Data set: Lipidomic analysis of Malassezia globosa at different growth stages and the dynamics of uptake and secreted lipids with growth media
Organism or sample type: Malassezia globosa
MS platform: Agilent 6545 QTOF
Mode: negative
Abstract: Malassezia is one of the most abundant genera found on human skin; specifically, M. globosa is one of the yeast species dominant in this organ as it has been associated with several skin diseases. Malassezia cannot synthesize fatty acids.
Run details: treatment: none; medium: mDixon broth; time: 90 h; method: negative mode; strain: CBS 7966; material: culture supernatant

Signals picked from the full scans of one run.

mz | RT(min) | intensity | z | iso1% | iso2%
129.021 | 4.30 | 1.5e3 | - | - | -
359.281 | 4.31 | 1.1e3 | - | - | -
105.017 | 4.33 | 1.3e3 | - | - | -
177.017 | 4.33 | 1.1e3 | - | - | -
469.287 | 4.34 | 1.6e3 | - | - | -
176.020 | 4.34 | 9.9e2 | - | - | -
403.308 | 4.37 | 1.2e3 | - | - | -
247.024 | 4.38 | 1.2e3 | - | - | -
447.334 | 4.39 | 1.4e3 | - | - | -
232.014 | 4.41 | 1.1e3 | - | - | -
116.026 | 4.43 | 1.4e3 | - | - | -
233.009 | 4.43 | 1.2e3 | - | - | -
146.965 | 4.43 | 1.0e3 | - | - | -
249.020 | 4.44 | 1.2e3 | - | - | -
155.874 | 4.45 | 1.3e3 | - | - | -
339.275 | 4.48 | 1.7e3 | - | - | -
201.023 | 4.52 | 1.7e3 | - | - | -
246.027 | 4.53 | 1.3e3 | - | - | -
233.009 | 4.56 | 1.1e3 | - | - | -
249.021 | 4.57 | 1.1e3 | - | - | -
160.010 | 4.59 | 1.1e3 | - | - | -
163.908 | 4.61 | 1.2e3 | - | - | -
370.248 | 4.64 | 1.2e3 | - | - | -
230.015 | 4.66 | 1.1e3 | - | - | -
323.241 | 4.67 | 1.1e3 | - | - | -
155.874 | 4.68 | 1.1e3 | - | - | -
171.832 | 4.74 | 1.7e3 | - | - | -
157.015 | 4.76 | 1.5e3 | - | - | -
247.024 | 4.76 | 1.0e3 | - | - | -
174.006 | 4.76 | 1.0e3 | - | - | -
327.275 | 4.79 | 1.4e3 | - | - | -
221.800 | 4.79 | 1.1e3 | - | - | -
157.871 | 4.86 | 1.0e3 | - | - | -
182.988 | 4.89 | 1.9e3 | - | - | -
1207.744 | 4.89 | 1.1e3 | - | - | -
176.020 | 4.91 | 1.1e3 | - | - | -
1383.849 | 4.94 | 1.1e3 | - | - | -
295.229 | 4.94 | 1.1e3 | - | - | -
839.589 | 4.96 | 1.2e3 | 1 | 54 | -
155.874 | 4.97 | 1.1e3 | - | - | -
838.585 | 4.98 | 2.1e3 | - | - | -
1339.823 | 4.99 | 1.2e3 | - | - | -
414.303 | 5.00 | 1.3e3 | - | - | -
1340.827 | 5.03 | 1.1e3 | 1 | 47 | -
1295.796 | 5.08 | 1.1e3 | - | - | -
1251.770 | 5.09 | 1.2e3 | - | - | -
838.585 | 5.14 | 1.4e3 | 1 | 64 | -
247.025 | 5.14 | 1.5e3 | - | - | -
157.015 | 5.15 | 2.1e3 | - | - | -
285.245 | 5.18 | 3.1e3 | - | - | -
182.989 | 5.20 | 1.3e3 | - | - | -
233.009 | 5.22 | 1.1e3 | - | - | -
132.013 | 5.23 | 2.1e3 | - | - | -
113.003 | 5.25 | 1.1e3 | - | - | -
121.040 | 5.25 | 1.0e3 | - | - | -
221.024 | 5.31 | 1.0e3 | - | - | -
365.237 | 5.32 | 1.1e3 | - | - | -
352.286 | 5.34 | 1.2e3 | - | - | -
107.025 | 5.36 | 1.3e3 | - | - | -
471.381 | 5.42 | 1.1e3 | - | - | -
781.563 | 5.43 | 1.3e3 | 1 | 55 | -
116.026 | 5.44 | 1.3e3 | - | - | -
174.828 | 5.46 | 1.8e3 | - | - | -
233.009 | 5.48 | 1.1e3 | - | - | -
246.027 | 5.49 | 1.1e3 | - | - | -
176.020 | 5.51 | 1.4e3 | - | - | -
247.024 | 5.51 | 1.2e3 | - | - | -
132.013 | 5.56 | 2.0e3 | - | - | -
105.017 | 5.59 | 1.5e3 | - | - | -
186.007 | 5.69 | 1.2e3 | - | - | -
277.218 | 5.69 | 1.0e3 | - | - | -
167.836 | 5.72 | 1.6e3 | - | - | -
223.798 | 5.72 | 1.1e3 | - | - | -
249.021 | 5.73 | 1.6e3 | - | - | -
182.988 | 5.73 | 1.6e3 | - | - | -
175.022 | 5.75 | 1.4e3 | - | - | -
255.234 | 5.77 | 1.6e3 | 1 | 23 | -
171.832 | 5.78 | 1.3e3 | - | - | -
1459.901 | 5.78 | 1.1e3 | - | - | -
227.202 | 5.79 | 2.7e3 | - | - | -
225.795 | 5.79 | 1.2e3 | - | - | -
1547.953 | 5.80 | 1.1e3 | - | - | -
155.874 | 5.83 | 1.2e3 | - | - | -
1503.928 | 5.85 | 9.9e2 | - | - | -
221.800 | 5.86 | 1.0e3 | - | - | -
881.550 | 5.87 | 1.9e3 | 1 | 32 | -
749.471 | 5.87 | 1.8e3 | 1 | 56 | -
661.420 | 5.88 | 1.2e3 | - | - | -
1415.875 | 5.88 | 1.0e3 | - | - | -
925.576 | 5.89 | 1.2e3 | 1 | 62 | -
409.265 | 5.89 | 1.1e3 | - | - | -
837.524 | 5.89 | 1.9e3 | 1 | 52 | -
793.497 | 5.90 | 2.0e3 | 1 | 56 | -
705.445 | 5.90 | 1.4e3 | 1 | 51 | -
139.007 | 5.91 | 1.7e3 | - | - | -
366.285 | 5.91 | 1.2e3 | - | - | -
408.275 | 5.92 | 1.9e3 | 1 | 33 | -
428.302 | 5.92 | 1.7e3 | - | - | -
1460.904 | 5.92 | 1.2e3 | 1 | 60 | -
403.283 | 5.93 | 1.8e3 | - | - | -
